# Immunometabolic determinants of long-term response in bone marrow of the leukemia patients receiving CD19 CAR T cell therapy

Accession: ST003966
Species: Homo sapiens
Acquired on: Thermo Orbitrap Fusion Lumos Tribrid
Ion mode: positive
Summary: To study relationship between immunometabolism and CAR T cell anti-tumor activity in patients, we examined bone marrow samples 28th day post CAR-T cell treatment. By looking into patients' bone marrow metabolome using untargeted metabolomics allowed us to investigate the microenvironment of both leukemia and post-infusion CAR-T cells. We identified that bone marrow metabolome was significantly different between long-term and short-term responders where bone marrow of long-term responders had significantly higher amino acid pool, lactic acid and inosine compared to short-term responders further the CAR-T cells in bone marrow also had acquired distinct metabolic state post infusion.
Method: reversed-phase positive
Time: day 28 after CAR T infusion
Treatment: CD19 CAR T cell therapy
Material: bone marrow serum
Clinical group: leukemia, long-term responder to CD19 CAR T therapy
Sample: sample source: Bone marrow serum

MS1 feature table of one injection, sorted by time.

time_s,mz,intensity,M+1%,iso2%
708,512.2855,7.9e5,-,-
708,103.9555,6.8e5,-,-
708,477.2877,6.4e5,-,-
709,520.3461,6.0e5,-,-
710,563.4280,5.3e5,-,-
711,178.2876,1.6e6,-,-
711,443.3308,5.7e5,-,-
712,573.4504,7.3e5,-,-
712,550.3223,5.5e5,-,-
712,778.2108,6.7e5,76,-
712,505.4251,5.6e5,-,-
713,181.1588,7.3e5,-,-
713,342.1908,6.0e5,-,-
713,523.4356,5.6e5,-,-
714,833.2411,4.2e6,-,-
714,834.2393,3.7e6,48,-
714,1194.8159,1.9e6,97,45
714,435.3471,9.3e5,-,-
714,596.5245,6.6e5,-,-
714,281.2476,6.4e5,-,-
714,593.4761,6.1e5,-,-
714,863.8613,5.9e5,-,-
714,530.3324,5.8e5,-,-
714,135.0804,5.5e5,-,-
714,576.3376,5.3e5,-,-
716,519.4023,1.4e6,31,-
716,444.2956,1.2e6,27,-
716,542.4778,7.0e5,-,-
716,578.3534,5.3e5,-,-
716,199.1693,5.2e5,-,-
716,473.3179,2.6e6,-,-
716,518.3750,1.6e6,-,-
716,591.4598,1.6e6,-,-
716,423.2521,7.3e5,-,-
716,545.4177,7.0e5,-,-
716,391.2518,6.6e5,-,-
716,402.2123,6.0e5,-,-
716,370.2221,5.2e5,-,-
716,530.2960,5.2e5,-,-
717,934.6395,4.1e6,66,-
717,906.2584,1.4e6,-,-
717,962.6706,9.8e5,-,-
717,800.3437,9.5e5,51,-
717,145.9855,7.1e5,-,-
717,279.1204,6.4e5,-,-
717,551.4670,5.7e5,-,-
717,582.5090,5.7e5,-,-
717,211.1329,5.5e5,-,-
717,670.4400,1.6e6,38,-
717,836.2374,1.1e6,-,-
717,496.4726,6.6e5,-,-
717,416.3008,6.3e5,-,-
717,468.4412,5.4e5,-,-
718,540.4987,6.7e5,-,-
718,625.3819,1.2e6,-,-
718,372.2744,8.0e5,-,-
719,536.1654,1.3e6,40,40
720,490.3373,5.8e5,-,-
721,537.1916,1.3e6,-,-
721,476.3263,1.3e6,-,-
721,121.9661,7.4e5,-,-
721,253.1047,5.9e5,-,-
722,534.3701,1.9e6,-,-
722,342.2274,8.4e5,-,-
722,802.5666,5.7e5,-,-
723,489.3130,2.0e6,-,-
723,261.1310,5.3e5,-,-
725,281.2475,2.2e6,-,-
725,299.2584,1.9e6,28,-
725,111.0917,1.6e6,-,-
725,643.5699,8.0e5,-,-
725,317.2688,6.4e5,-,-
725,538.1950,5.9e5,-,-
726,308.1858,5.3e5,-,-
727,125.0903,2.2e6,-,-
727,642.5665,1.5e6,-,-
727,128.1070,9.2e5,-,-
728,614.5354,2.4e6,42,-
728,597.5087,9.4e5,43,-
728,641.4729,8.1e5,-,-
729,578.4859,5.9e5,-,-
729,686.2014,5.4e5,-,-
729,356.2067,5.2e5,-,-
730,178.2894,2.4e6,-,-
730,178.2868,2.0e6,-,-
730,510.4879,1.3e6,47,-
730,482.4566,5.2e5,-,-
731,269.0995,2.9e6,21,-
731,684.2028,9.3e5,68,-
731,465.4300,6.9e5,-,-
732,575.4667,1.7e6,35,-
732,597.4491,1.4e6,33,-
732,263.2370,8.2e5,-,-
732,952.3000,7.7e5,-,-
732,592.4940,7.4e5,-,-
733,552.3324,1.1e6,-,-
734,608.3947,3.7e6,-,-
734,686.4388,3.4e6,25,-
734,924.2690,3.1e6,89,81
734,1370.9559,1.3e6,117,52
734,953.3010,8.8e5,-,-
734,736.5427,3.5e6,64,16
734,178.2895,2.8e6,-,-
734,1342.9249,1.2e6,77,49
734,262.1802,5.3e5,-,-
735,706.4960,3.4e6,47,-
735,926.6047,1.1e6,58,-
735,111.0916,6.6e5,-,-
735,126.1026,5.7e5,-,-
735,763.5176,5.3e5,-,-
735,730.2450,3.8e6,-,-
735,731.2456,2.9e6,58,31
735,551.3284,2.4e6,-,-
735,355.0699,1.9e6,23,-
735,878.2814,1.6e6,74,66
735,429.0888,1.5e6,38,-
735,371.1013,1.3e6,-,-
735,445.1203,1.3e6,-,-
735,609.3978,8.6e5,-,-
735,707.1685,8.0e5,198,-
735,721.5068,7.9e5,52,-
735,954.2998,7.1e5,-,-
735,248.0590,6.4e5,-,-
735,708.1697,6.4e5,-,-
736,666.4634,1.8e6,-,-
736,495.2654,1.5e6,-,-
736,928.2661,7.2e5,-,-
737,429.3729,1.7e6,-,-
737,166.0975,5.9e5,-,-
738,430.3801,1.9e6,34,-
738,579.4980,1.5e6,39,-
743,321.3153,8.0e5,-,-
744,630.1903,6.9e5,-,-
745,586.4376,9.5e5,-,-
745,239.1489,6.4e5,-,-
745,352.2331,6.0e5,-,-
746,125.0902,1.6e6,-,-
746,110.0713,9.2e5,-,-
747,535.1760,5.5e5,-,-
747,981.2776,5.4e5,-,-
747,472.3268,5.3e5,-,-
748,111.0916,8.3e5,-,-
748,568.5299,6.1e5,-,-
748,262.1438,5.5e5,-,-
751,1251.3735,8.5e5,-,-
751,623.3845,5.3e5,-,-
752,582.5931,9.5e5,55,-
755,111.0916,3.0e6,-,-
755,559.5169,1.3e6,-,-
755,123.0916,5.5e5,-,-
756,506.2960,8.4e5,-,-
757,1250.3739,1.1e6,-,-
757,282.2791,6.7e5,-,-
757,177.0911,5.2e5,-,-
757,280.1541,5.6e5,-,-
757,520.3475,5.4e5,-,-
757,1324.3921,5.3e5,70,-
757,293.1365,5.2e5,-,-
758,778.2283,7.3e5,-,-
759,550.3224,6.0e5,-,-
759,548.3063,5.9e5,-,-
759,153.0910,1.0e6,-,-
759,283.1536,8.1e5,-,-
759,467.2252,8.1e5,-,-
760,211.1329,5.6e5,-,-
760,125.0961,5.4e5,-,-
760,1147.3260,1.1e6,-,-
760,1249.3756,1.0e6,-,-
760,313.1637,5.9e5,-,-
760,918.8832,5.3e5,-,-
761,1298.3592,1.0e6,-,-
761,115.0753,8.2e5,-,-
761,579.4979,6.6e5,-,-
761,841.7966,6.2e5,-,-
761,593.4754,5.7e5,-,-
761,325.2006,9.0e5,-,-
761,155.1066,8.6e5,-,-
761,311.1103,6.6e5,-,-
761,530.2960,5.3e5,-,-
762,378.2122,1.7e6,-,-
762,137.0961,1.6e6,-,-
762,395.2046,1.3e6,-,-
762,266.1386,1.1e6,-,-
762,383.1677,8.6e5,-,-
762,483.2202,7.6e5,-,-
762,346.1859,7.2e5,-,-
762,561.4873,6.7e5,-,-
762,890.8515,6.7e5,-,-
762,281.1368,6.4e5,-,-
762,486.3062,6.4e5,-,-
762,286.1651,6.4e5,-,-
762,878.8518,6.0e5,-,-
762,425.1785,5.8e5,-,-
762,1252.3726,5.6e5,-,-
762,469.2043,5.6e5,-,-
762,874.8579,5.5e5,84,-
762,241.1436,5.3e5,-,-
762,881.8298,5.3e5,-,-
762,141.0910,5.2e5,-,-
762,1220.3438,4.1e6,121,110
